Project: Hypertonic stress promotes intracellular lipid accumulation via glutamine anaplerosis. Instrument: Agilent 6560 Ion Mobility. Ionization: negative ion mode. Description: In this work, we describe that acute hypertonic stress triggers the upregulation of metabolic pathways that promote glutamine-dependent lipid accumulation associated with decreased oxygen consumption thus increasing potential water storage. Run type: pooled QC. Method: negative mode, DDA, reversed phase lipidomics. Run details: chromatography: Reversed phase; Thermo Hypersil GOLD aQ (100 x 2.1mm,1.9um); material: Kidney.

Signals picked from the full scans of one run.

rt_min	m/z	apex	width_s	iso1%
19.24	873.0543	3.6e3	186	-
19.24	631.0276	3.6e3	10	-
19.24	605.0357	3.5e3	16	-
19.24	441.0119	3.3e3	8	-
19.26	144.9919	5.2e3	266	-
19.26	663.0332	4.2e3	84	-
19.26	827.0518	3.7e3	53	-
19.28	369.0023	5.2e3	9	-
19.28	276.9968	4.3e3	24	-
19.28	531.0228	4.2e3	46	-
19.28	771.0465	3.9e3	157	-
19.28	254.9874	3.7e3	16	-
19.28	573.0266	3.7e3	17	-
19.28	407.0136	3.5e3	6	-
19.28	293.0015	3.5e3	19	-
19.28	155.0713	3.5e3	47	-
19.28	274.9947	3.5e3	7	-
19.29	274.9979	4.5e3	22	-
19.29	611.0300	4.4e3	24	-
19.29	336.9978	4.4e3	7	-
19.29	325.0025	4.1e3	26	-
19.29	721.0424	3.9e3	55	-
19.29	807.0458	3.7e3	27	-
19.29	409.0118	3.7e3	21	-
19.29	241.0085	3.6e3	56	-
19.29	259.1186	3.4e3	7	-
19.31	661.0358	4.1e3	73	-
19.31	559.0233	4.0e3	14	-
19.33	657.0358	4.3e3	73	-
19.33	349.0001	4.2e3	10	-
19.33	333.0098	4.2e3	29	-
19.33	681.0282	3.4e3	9	-
19.34	495.0218	4.0e3	37	-
19.34	537.0230	3.8e3	15	-
19.34	875.0544	3.6e3	116	-
19.36	381.0126	4.5e3	8	-
19.36	709.0391	4.1e3	133	-
19.36	321.0119	4.0e3	5	-
19.36	653.0354	4.0e3	34	-
19.36	557.0279	3.7e3	21	-
19.36	647.0291	3.4e3	13	-
19.36	935.0635	3.3e3	70	-
19.37	296.9973	4.5e3	9	-
19.37	735.0432	4.3e3	203	-
19.37	561.0269	4.3e3	45	-
19.37	563.0262	4.2e3	51	-
19.37	419.0146	4.1e3	12	-
19.37	677.0367	3.9e3	74	-
19.37	379.0040	3.9e3	12	-
19.37	805.0415	3.5e3	7	-
19.37	927.0591	3.4e3	63	-
19.39	427.0165	4.5e3	52	-
19.39	647.0349	4.3e3	74	-
19.39	329.0045	4.1e3	36	-
19.39	529.0197	3.8e3	8	-
19.39	244.9851	3.7e3	10	-
19.39	845.0493	3.7e3	199	-
19.40	305.0209	3.9e3	22	-
19.40	687.0386	3.6e3	52	-
19.40	851.0525	3.4e3	64	-
19.40	717.0435	3.4e3	45	-
19.42	547.0250	5.7e3	84	-
19.42	555.0207	3.9e3	65	-
19.42	439.0162	3.8e3	23	-
19.42	289.0056	3.7e3	8	-
19.43	281.0024	5.4e3	48	-
19.43	343.0029	3.9e3	21	-
19.43	272.9963	3.8e3	12	-
19.43	299.0000	3.7e3	13	-
19.43	274.9975	3.6e3	8	-
19.43	589.0292	3.6e3	32	-
19.43	695.0355	3.4e3	20	-
19.43	793.0535	3.4e3	17	-
19.44	371.0115	4.0e3	14	-
19.44	395.0158	4.0e3	10	-
19.46	375.0069	4.8e3	36	-
19.46	681.0363	4.4e3	101	-
19.46	595.0293	4.0e3	48	-
19.46	601.0342	3.9e3	3	-
19.46	409.0046	3.6e3	5	-
19.46	763.0442	3.6e3	87	-
19.46	867.0430	3.4e3	7	-
19.48	276.9935	5.0e3	41	-
19.48	529.0252	4.7e3	38	-
19.48	511.0239	4.2e3	59	-
19.48	505.0165	4.2e3	31	-
19.48	289.0080	4.2e3	5	-
19.48	451.0176	4.0e3	12	-
19.48	769.0444	4.0e3	51	-
19.48	573.0296	3.9e3	48	-
19.48	545.0221	3.7e3	27	-
19.48	891.0544	3.4e3	170	-
19.49	397.0120	4.4e3	25	-
19.49	565.0269	4.1e3	65	-
19.49	431.0076	4.0e3	9	-
19.49	673.0371	4.0e3	99	-
19.49	893.0567	4.0e3	86	-
19.49	447.0217	3.9e3	8	-
19.49	379.0084	3.9e3	15	-
19.49	633.0298	3.8e3	40	-
19.49	503.0175	3.6e3	14	-
19.49	867.0533	3.5e3	108	-
19.51	689.0395	3.8e3	97	-
19.52	413.0070	4.1e3	7	-
19.52	317.0038	4.0e3	42	-
19.52	671.0391	3.9e3	40	-
19.52	335.0081	3.4e3	9	-
19.52	521.0197	3.3e3	9	-
19.54	419.0121	4.3e3	28	-
19.54	641.0333	4.2e3	142	-
19.54	545.0293	4.2e3	9	-
19.54	623.0286	4.1e3	30	-
19.54	649.0314	3.9e3	45	-
19.54	823.0494	3.8e3	144	-
19.54	667.0375	3.5e3	37	-
19.54	180.9904	3.4e3	131	-
19.54	252.9905	3.4e3	16	-
19.55	579.0277	4.4e3	28	-
19.55	537.0218	4.2e3	22	-
19.55	283.0010	3.6e3	12	-
19.55	821.0479	3.4e3	13	-
19.55	805.0491	3.4e3	24	-
19.57	389.0084	4.9e3	47	-
19.57	298.9951	4.2e3	10	-
19.57	535.0221	3.8e3	120	-
19.57	539.0255	3.6e3	26	-
19.57	387.0091	3.4e3	7	-
19.59	363.0083	4.7e3	97	-
19.59	445.0167	4.3e3	48	-
19.59	367.0078	3.9e3	38	-
19.59	1094.9297	3.9e3	174	-
19.59	545.0201	3.6e3	8	-
19.59	559.0228	3.4e3	9	-
19.59	915.0555	3.4e3	25	-
19.59	913.0515	3.4e3	13	-
19.59	295.0022	3.3e3	30	-
19.61	355.0171	6.4e3	8	-
19.61	319.0020	5.8e3	149	-
19.61	581.0250	4.1e3	41	-
19.61	257.0030	3.5e3	45	-
19.61	903.0589	3.4e3	33	-
19.61	557.0235	3.4e3	20	-
19.62	467.0134	4.6e3	9	-
19.62	331.0014	4.4e3	24	-
19.62	254.9935	3.5e3	12	-
19.62	739.0455	3.4e3	22	-
19.63	471.0149	4.0e3	41	-
19.63	365.0137	3.7e3	29	-
19.63	777.0516	3.4e3	14	-
19.65	325.0024	4.6e3	32	-
19.65	336.9988	4.0e3	18	-
19.65	571.0298	3.8e3	27	-
19.65	273.0144	3.7e3	26	-
19.65	393.0112	3.4e3	23	-
19.66	204.9908	5.4e3	190	-
19.66	381.0059	4.9e3	19	-
19.66	361.0079	4.6e3	35	-
19.66	549.0233	4.2e3	98	-
19.66	659.0334	4.1e3	19	-
19.66	577.0297	4.0e3	19	-
19.66	543.0352	4.0e3	17	-
19.66	759.0406	3.9e3	88	-
19.66	727.0347	3.9e3	9	-
19.66	499.0194	3.9e3	10	-
19.66	315.0041	3.7e3	10	-
19.66	485.0232	3.5e3	12	-
19.66	827.0515	3.4e3	25	-
19.66	649.0366	3.4e3	51	-
19.68	543.0264	4.3e3	130	-
19.68	343.0061	3.4e3	18	-
19.69	395.0083	4.4e3	21	-
19.69	231.0023	4.4e3	11	-
19.69	335.0024	4.3e3	22	-
19.69	284.9978	4.2e3	19	-
19.69	593.0293	4.2e3	155	-
19.69	321.0102	4.2e3	24	-
19.69	587.0313	3.9e3	6	-
19.69	425.0127	3.6e3	33	-
19.69	527.0269	3.6e3	10	-
19.71	629.0332	4.4e3	85	-
19.71	807.0478	4.1e3	28	-
19.71	541.0266	4.0e3	47	-
19.71	851.0510	3.6e3	92	-
19.71	337.0285	3.5e3	14	-
19.72	437.0179	5.3e3	28	-
19.72	301.0046	5.2e3	73	-
19.72	853.0453	3.8e3	14	-
19.74	415.0161	4.8e3	65	-
19.74	293.0007	3.7e3	21	-
19.74	459.0211	3.7e3	21	-
19.74	219.0045	3.6e3	28	-
19.74	280.9979	3.6e3	12	-
19.74	865.0535	3.4e3	164	-
19.76	497.0210	5.0e3	91	-
19.76	371.0107	4.8e3	10	-
19.76	242.9880	4.7e3	48	-
19.76	481.0178	4.2e3	71	-
19.76	296.9980	4.1e3	41	-
19.76	555.0249	4.0e3	24	-
19.76	413.0126	3.9e3	35	-
19.76	821.0497	3.8e3	189	-
19.76	545.0223	3.7e3	28	-
19.76	367.0129	3.7e3	5	-
19.76	795.0457	3.4e3	59	-
19.76	793.0458	3.4e3	30	-
19.76	443.0165	3.3e3	5	-
19.77	569.0267	4.4e3	91	-
19.77	449.0209	4.3e3	8	-
19.77	635.0321	4.2e3	32	-
19.77	617.0240	3.6e3	13	-
19.77	337.0085	3.6e3	12	-
19.77	603.0312	3.6e3	30	-
19.77	907.0579	3.5e3	246	-
19.77	489.0205	3.4e3	12	-
19.78	433.0125	4.9e3	15	-
19.78	565.0260	4.2e3	88	-
19.78	333.0099	4.2e3	7	-
19.78	713.0373	3.4e3	28	-
19.80	369.0026	5.3e3	39	-
19.80	579.0278	4.4e3	61	-
19.80	507.0221	4.2e3	17	-
19.80	467.0181	4.1e3	47	-
19.80	559.0285	4.1e3	38	-
19.80	289.0066	4.0e3	49	-
19.80	453.0164	3.8e3	22	-
19.80	274.9984	3.7e3	30	-
19.80	929.0577	3.5e3	44	-
19.80	235.0006	3.4e3	28	-
19.81	725.0391	4.1e3	52	-
19.81	525.0245	3.9e3	163	-
19.81	571.0348	3.7e3	9	-
19.83	441.0108	4.3e3	21	-
19.83	723.0413	4.0e3	265	-
19.83	245.0017	3.7e3	21	-
19.85	541.0235	3.6e3	18	-
19.86	269.0003	5.2e3	59	-
19.86	515.0168	4.1e3	17	-
19.86	615.0323	3.9e3	89	-
19.86	387.0099	3.9e3	17	-
19.86	635.0262	3.5e3	5	-
19.88	505.0194	4.2e3	26	-
19.88	609.0316	4.0e3	31	-
19.88	837.0453	3.8e3	16	-
19.88	473.0180	3.8e3	11	-
19.88	303.0052	3.8e3	26	-
19.88	353.0090	3.7e3	30	-
19.88	250.9945	3.6e3	20	-
19.88	443.0106	3.6e3	6	-
19.88	563.0266	3.6e3	33	-
19.88	589.0353	3.5e3	14	-
19.88	739.0465	3.5e3	7	-
19.88	397.0088	3.5e3	15	-
19.88	639.0291	3.4e3	9	-
19.89	557.0300	4.0e3	29	-
19.89	429.0152	3.8e3	27	-
19.89	749.0445	3.6e3	71	-
19.89	1432.0263	3.4e3	41	-
19.91	421.0120	4.4e3	30	-
19.91	447.0189	4.2e3	35	-
19.91	751.0427	3.7e3	79	-
19.91	539.0228	3.5e3	6	-
19.93	457.0119	4.7e3	8	-
19.93	349.0072	4.6e3	48	-
19.93	693.0386	4.3e3	214	-
19.93	327.0054	3.7e3	18	-
19.93	879.0537	3.6e3	74	-
19.93	745.0327	3.5e3	6	-
19.93	367.0085	3.5e3	5	-
19.93	785.0497	3.5e3	29	-
19.93	589.0281	3.5e3	9	-
19.93	271.1908	3.4e3	59	-
19.94	567.0238	4.4e3	28	-
19.94	813.0469	3.5e3	22	-
19.94	809.0453	3.4e3	21	-
19.96	371.0078	4.0e3	37	-
19.96	266.9875	3.7e3	14	-
19.96	669.0287	3.6e3	13	-
19.96	271.0010	3.4e3	10	-
19.97	423.0099	5.8e3	145	-
19.97	445.0154	4.1e3	31	-
19.97	527.0186	4.0e3	6	-
19.97	409.0084	4.0e3	15	-
19.97	495.0183	3.8e3	23	-
19.97	743.0480	3.4e3	12	-
19.97	389.0056	3.4e3	5	-
19.99	224.9976	4.1e3	187	-
19.99	317.0044	4.0e3	33	-
19.99	379.0062	3.8e3	6	-
19.99	345.0119	3.3e3	8	-
20.00	491.0161	4.2e3	6	-
20.00	463.0171	4.1e3	44	-
20.00	585.0278	4.0e3	115	-
20.02	433.0142	5.2e3	59	-
20.02	513.0221	4.1e3	93	-
20.02	489.0162	4.0e3	9	-
20.02	407.0128	3.8e3	30	-
20.02	839.0512	3.8e3	150	-
20.02	241.0059	3.5e3	12	-
20.03	254.9874	4.0e3	27	-
20.03	937.0567	3.8e3	40	-
20.03	375.0031	3.8e3	29	-
20.03	527.0284	3.8e3	25	-
20.03	841.0493	3.5e3	146	-
20.05	597.0316	4.6e3	55	-
20.05	569.0265	4.6e3	55	-
20.05	565.0319	4.0e3	8	-
20.05	705.0405	3.9e3	23	-
20.05	553.0174	3.7e3	12	-
20.05	647.0314	3.6e3	40	-
20.06	611.0306	4.4e3	88	-
20.06	387.0164	4.2e3	24	-
20.06	283.0022	3.8e3	17	-
20.06	257.0035	3.8e3	50	-
20.06	795.0378	3.8e3	8	-
20.06	607.0344	3.6e3	17	-
20.08	815.0485	4.4e3	228	-
20.08	417.0128	4.3e3	62	-
20.08	461.0174	4.0e3	41	-
20.08	675.0380	4.0e3	134	-
20.08	639.0282	3.7e3	9	-
20.10	365.0118	4.4e3	23	-
20.10	397.0141	3.9e3	9	-
20.10	541.0296	3.7e3	25	-
20.10	697.0341	3.7e3	10	-
20.10	653.0364	3.7e3	114	-
20.10	543.0253	3.6e3	8	-
20.10	343.0067	3.5e3	11	-
20.11	391.0107	4.2e3	16	-
20.11	451.0180	4.2e3	16	-
20.11	651.0355	4.0e3	44	-
20.11	659.0342	3.9e3	43	-
20.11	807.0449	3.9e3	6	-
20.11	485.0157	3.6e3	29	-
20.11	423.0142	3.4e3	6	-
20.13	355.0144	5.5e3	88	-
20.13	537.0204	4.4e3	76	-
20.13	475.0164	4.0e3	12	-
20.13	321.0068	3.8e3	19	-
20.13	687.0378	3.7e3	44	-
20.13	691.0326	3.6e3	6	-
20.13	887.0526	3.5e3	84	-
20.13	337.0275	3.5e3	9	-
20.14	465.0165	5.6e3	99	-
20.14	655.0349	4.3e3	140	-
20.14	447.0150	4.0e3	9	-
20.14	771.0410	3.8e3	8	-
20.15	383.0122	5.9e3	185	-
20.15	767.0458	4.6e3	132	-
20.15	533.0247	4.1e3	27	-
20.15	773.0432	4.0e3	124	-
20.15	254.9942	3.6e3	8	-
20.15	489.0242	3.6e3	8	-
20.15	803.0490	3.5e3	75	-
20.15	523.0177	3.5e3	11	-
20.15	245.0013	3.4e3	15	-
20.17	357.0035	5.3e3	98	-
20.17	753.0465	4.0e3	80	-
20.17	525.0249	4.0e3	47	-
20.17	849.0523	3.7e3	83	-
20.17	471.0102	3.5e3	13	-
20.17	336.9979	3.3e3	9	-
20.19	499.0194	5.0e3	83	-
20.19	469.0187	4.8e3	63	-
20.19	395.0119	4.0e3	40	-
20.19	691.0388	4.0e3	84	-
20.19	667.0366	3.7e3	139	-
20.19	713.0400	3.6e3	42	-
20.19	347.0064	3.4e3	15	-
20.21	301.0088	4.8e3	16	-
20.21	619.0303	4.5e3	109	-
20.21	623.0320	4.4e3	145	-
20.21	527.0223	4.3e3	27	-
20.21	727.0385	3.8e3	20	-
20.21	833.0496	3.5e3	65	-
20.21	647.0386	3.4e3	26	-
20.21	555.0209	3.4e3	4	-
20.21	921.0586	3.4e3	36	-
20.22	323.0106	5.8e3	171	-
20.22	517.0209	4.0e3	105	-
20.22	805.0464	4.0e3	181	-
20.22	443.0165	4.0e3	22	-
20.22	703.0388	3.9e3	51	-
20.22	591.0237	3.9e3	13	-
20.22	853.0604	3.8e3	16	-
20.22	503.0185	3.8e3	12	-
20.22	665.0435	3.7e3	7	-
20.22	821.0412	3.5e3	10	-
20.24	298.9987	4.7e3	29	-
20.24	313.0058	4.5e3	40	-
20.24	269.0024	4.2e3	16	-
20.24	545.0255	4.1e3	75	-
20.24	635.0339	3.6e3	23	-
20.24	571.0244	3.3e3	5	-
20.25	331.0029	5.0e3	36	-
20.25	467.0147	5.0e3	49	-
20.25	515.0259	4.6e3	23	-
20.25	719.0410	4.0e3	96	-
20.25	749.0408	3.4e3	21	-
20.25	933.0561	3.4e3	52	-
20.25	909.0577	3.4e3	56	-
